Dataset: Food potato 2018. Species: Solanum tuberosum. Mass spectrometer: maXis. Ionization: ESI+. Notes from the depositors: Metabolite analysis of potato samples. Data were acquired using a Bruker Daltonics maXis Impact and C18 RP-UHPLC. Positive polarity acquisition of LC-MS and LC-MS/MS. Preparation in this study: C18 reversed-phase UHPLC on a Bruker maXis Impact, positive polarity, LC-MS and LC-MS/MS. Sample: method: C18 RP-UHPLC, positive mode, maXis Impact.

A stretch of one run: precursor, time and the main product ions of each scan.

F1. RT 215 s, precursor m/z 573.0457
strong (>30%): 446.7268 447.2266
medium (5-30%): 346.7061 470.2639 503.2672 110.0678 120.0776 360.7056 136.0736 129.0991

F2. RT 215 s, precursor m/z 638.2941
strong (>30%): 474.2496 456.2393 293.1792 222.1070 638.2932 457.2357
medium (5-30%): 475.2530 294.1825 223.1105 236.1230

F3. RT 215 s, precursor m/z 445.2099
strong (>30%): 120.0772 110.0688 173.1238 129.0980 86.0935 263.1333
medium (5-30%): 253.0837 136.0721 143.1119 70.0630

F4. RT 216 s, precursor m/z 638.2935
strong (>30%): 222.1070 474.2496 456.2391 293.1791 638.2935 457.2339
medium (5-30%): 475.2533 294.1824 223.1100 236.1225

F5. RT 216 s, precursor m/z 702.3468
strong (>30%): 326.1632 230.0714 183.1442 587.8132 129.0985 147.0724 588.3160
medium (5-30%): 327.1212 246.1393 327.1671

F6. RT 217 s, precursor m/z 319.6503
strong (>30%): 123.0407 222.1067
medium (5-30%): 165.0503 124.0429 137.0531 223.1108 293.1811
weak (<5%): 236.1213 221.1223 310.2061

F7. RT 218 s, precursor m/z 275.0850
strong (>30%): 107.0457
medium (5-30%): 169.0453 120.0782 151.0316 108.0502
weak (<5%): 84.0776 103.0529

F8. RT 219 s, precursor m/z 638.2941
strong (>30%): 129.0987 185.1246 86.0944 147.0715 157.1299 474.2486
medium (5-30%): 222.1096 396.2182 298.2043 276.1638

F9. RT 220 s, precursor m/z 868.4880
strong (>30%): 868.4888
weak (<5%): 866.4766 213.1547 709.3188 709.8188

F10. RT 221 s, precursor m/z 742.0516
strong (>30%): 472.2780
medium (5-30%): 473.2809 742.0522 300.1117 129.0983 371.1474 704.3604 472.1959 425.2293 183.1455

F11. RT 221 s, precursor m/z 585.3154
strong (>30%): 129.0987 217.0761 201.1191 136.0726 120.0779 207.1697
medium (5-30%): 185.1596 189.0804 86.0943 171.0726

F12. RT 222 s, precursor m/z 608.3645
strong (>30%): 156.0731 227.1346 269.1552 608.3645 340.2165
medium (5-30%): 86.0950 110.0689 312.2197 129.1005 341.2171

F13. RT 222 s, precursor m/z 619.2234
strong (>30%): 539.9941 166.0818 477.9789 253.1126 558.0068
medium (5-30%): 326.1631 120.0777 570.3157 475.9815 129.0991

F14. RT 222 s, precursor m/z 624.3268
strong (>30%): 622.0156
medium (5-30%): 539.9944 253.1125 166.0818 326.1641
weak (<5%): 120.0776 558.0046 570.3131 185.1601 477.9782

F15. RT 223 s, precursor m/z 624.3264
strong (>30%): 622.0162
medium (5-30%): 539.9941 166.0820 253.1122
weak (<5%): 558.0052 477.9795 326.1654 120.0778 570.3118 185.1606

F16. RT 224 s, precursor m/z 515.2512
strong (>30%): 120.0778 110.0682 269.1000 469.2118 451.2019 398.3326 356.1321 193.1035 129.0978 338.1176

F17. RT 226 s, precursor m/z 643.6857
strong (>30%): 129.0982 185.1234 157.1293 86.0942 147.0721
medium (5-30%): 298.2054 130.0461 326.1620 201.1176 502.2851

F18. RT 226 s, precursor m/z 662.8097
strong (>30%): 263.1320 173.1234
medium (5-30%): 264.1347 201.1175 129.0986 602.2319 230.0719 120.0764
weak (<5%): 430.1834 359.1126

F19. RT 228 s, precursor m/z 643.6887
strong (>30%): 263.1329 129.0993
medium (5-30%): 143.1148 86.0945 264.1347 130.0470 120.0779 201.1186 185.1251 157.1299

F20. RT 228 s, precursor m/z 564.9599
strong (>30%): 563.2564 263.1330
medium (5-30%): 129.0996 120.0770 365.1013 264.1362 470.3006 102.0528 541.3639 86.0939

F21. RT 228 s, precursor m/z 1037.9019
strong (>30%): 249.0928 435.1532 221.0987 1037.8962 320.1288
medium (5-30%): 159.0885 250.0947 436.1578 110.0683 120.0775

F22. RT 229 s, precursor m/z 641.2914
strong (>30%): 263.1333 143.1152
medium (5-30%): 129.0986 264.1371 171.1074 589.1954 86.0945 334.1677 70.0632 120.0767

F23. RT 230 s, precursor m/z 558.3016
strong (>30%): 199.1644 181.1550 163.1443 145.0457 127.0370
medium (5-30%): 85.0262 200.1658 163.0572 97.0255 182.1577

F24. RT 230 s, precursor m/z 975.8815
strong (>30%): 159.0734 975.8822 141.0626 187.0668 183.1459 120.0770 929.3656 130.0618
medium (5-30%): 929.8630 929.6145

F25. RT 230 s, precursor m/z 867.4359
strong (>30%): 147.0727 867.4360 246.1397 260.1007
medium (5-30%): 130.0466 570.3129 374.1958 120.0779 744.3669 793.8996

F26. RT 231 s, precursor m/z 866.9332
strong (>30%): 147.0727 246.1393 866.9346 260.1004
medium (5-30%): 130.0463 570.3144 374.1967 120.0776 744.3686 744.8692

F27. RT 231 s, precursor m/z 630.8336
strong (>30%): 253.1128 166.0825 326.1642 570.3145 185.1607 448.2393 120.0774 201.1190
medium (5-30%): 129.0994 86.0946

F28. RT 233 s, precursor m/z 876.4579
strong (>30%): 876.4595
weak (<5%): 713.2596 129.1003 874.1396 136.0748 593.2123 640.3666 169.1289 169.0974 163.0553

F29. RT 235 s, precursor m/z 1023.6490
strong (>30%): 249.0935 435.1537 1023.6495 221.0995 320.1286
medium (5-30%): 159.0889 129.0998 136.0725 436.1579 1019.9971

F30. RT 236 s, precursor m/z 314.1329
strong (>30%): 177.0506 145.0250 121.0617
medium (5-30%): 117.0303 103.0518 149.0567 178.0543 122.0661
weak (<5%): 146.0265 93.0680

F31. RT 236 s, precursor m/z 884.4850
strong (>30%): 884.4852
weak (<5%): 882.4729 253.1907 129.0523 147.0624 866.4737 383.3217 881.5013 414.3282 254.1951

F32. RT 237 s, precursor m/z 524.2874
strong (>30%): 398.3337
medium (5-30%): 399.3364 129.0517 85.0271 147.0596 400.3504
weak (<5%): 145.0463 120.0768 445.7374 383.3287

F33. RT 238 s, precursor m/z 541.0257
strong (>30%): 129.0988 120.0782 86.0944 186.0838 110.0684 147.1096 146.0604 299.1653 104.0505 169.0578

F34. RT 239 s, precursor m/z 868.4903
strong (>30%): 868.4907
medium (5-30%): 866.4753

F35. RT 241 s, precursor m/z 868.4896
strong (>30%): 868.4908
weak (<5%): 866.4739

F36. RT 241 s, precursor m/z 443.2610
strong (>30%): 398.3340 399.3373
weak (<5%): 85.0266 129.0512 400.3398

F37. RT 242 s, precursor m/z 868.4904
strong (>30%): 868.4909
weak (<5%): 868.8850 868.9863

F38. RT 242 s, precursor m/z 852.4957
strong (>30%): 852.4960
weak (<5%): 850.4791

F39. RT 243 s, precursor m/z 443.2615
strong (>30%): 398.3342
medium (5-30%): 399.3387 400.3473 85.0269
weak (<5%): 129.0505 147.0601

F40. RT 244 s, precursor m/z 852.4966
strong (>30%): 852.4974
weak (<5%): 852.8873 852.9893

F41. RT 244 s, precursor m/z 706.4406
strong (>30%): 706.4404
weak (<5%): 704.4266 263.1353

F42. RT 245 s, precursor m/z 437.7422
strong (>30%): 398.3352 399.3384
medium (5-30%): 85.0269 437.7440 400.3427 129.0518
weak (<5%): 98.0931 147.0611 183.1721 111.0418

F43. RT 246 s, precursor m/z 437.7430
strong (>30%): 398.3352
medium (5-30%): 399.3387 129.0522 437.7432 85.0277
weak (<5%): 400.3370 183.1707 98.0950 147.0618 111.0417

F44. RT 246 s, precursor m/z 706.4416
strong (>30%): 706.4423
weak (<5%): 263.1333 129.0991 704.4288 136.0711 84.0806 120.0760 264.1388 245.1261 254.1551

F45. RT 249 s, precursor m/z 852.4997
strong (>30%): 852.5001
weak (<5%): 850.4886

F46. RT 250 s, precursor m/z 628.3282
strong (>30%): 173.1253 245.1249 129.0991 344.1923 120.0786 217.1299 218.1457 491.2597 201.1199
medium (5-30%): 411.2426

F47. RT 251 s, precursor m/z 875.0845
strong (>30%): 871.5062 259.0876 136.0722 696.8223 696.3243 868.4216 872.5071 762.3476 148.0552 341.2206

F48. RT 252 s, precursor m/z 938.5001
strong (>30%): 938.5000
weak (<5%): 894.5115 895.5150 896.5160 189.0739

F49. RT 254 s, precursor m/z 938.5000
strong (>30%): 938.5002
medium (5-30%): 894.5112
weak (<5%): 895.5148 896.5190 935.9752 483.0867 936.4769 317.0619

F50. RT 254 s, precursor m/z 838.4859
strong (>30%): 838.4851
weak (<5%): 136.0731

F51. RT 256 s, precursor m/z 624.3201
strong (>30%): 622.0213
medium (5-30%): 539.9995
weak (<5%): 558.0093 477.9831 475.9881 455.9815

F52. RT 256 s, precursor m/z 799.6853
strong (>30%): 213.1555 185.1623 227.0987 199.1053 326.1674 514.3675
medium (5-30%): 86.0946 211.1385 746.8992 136.0719

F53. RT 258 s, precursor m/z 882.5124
strong (>30%): 882.5125
weak (<5%): 880.4985 271.2003 147.0619

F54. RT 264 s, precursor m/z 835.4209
strong (>30%): 245.1264 509.2710 344.1938 217.1311 265.1510
medium (5-30%): 201.1213 510.2706 120.0772 629.8140 173.1266

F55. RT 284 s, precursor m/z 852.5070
strong (>30%): 852.5083
weak (<5%): 120.0788 116.0694 257.1213 187.1423 86.0954 228.1341 215.1009 246.1427 276.1314

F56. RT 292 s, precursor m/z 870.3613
strong (>30%): 868.5057
medium (5-30%): 116.0698
weak (<5%): 136.0723 120.0808 177.0995

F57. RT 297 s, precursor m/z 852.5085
strong (>30%): 852.5104
weak (<5%): 850.4914

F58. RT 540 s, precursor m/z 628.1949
strong (>30%): 355.0696 223.0634 299.0606 285.0087 356.0703
medium (5-30%): 359.0270 225.0433 371.1010 357.0683 281.0523

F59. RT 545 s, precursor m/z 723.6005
strong (>30%): 723.6024
weak (<5%): 203.0541

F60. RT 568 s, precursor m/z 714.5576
strong (>30%): 262.2525
medium (5-30%): 516.4736 534.4875 263.2558 280.2623 250.2519 517.4776 272.2556 245.2256 518.4888

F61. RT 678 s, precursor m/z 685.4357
strong (>30%): 685.4371
weak (<5%): 685.3500
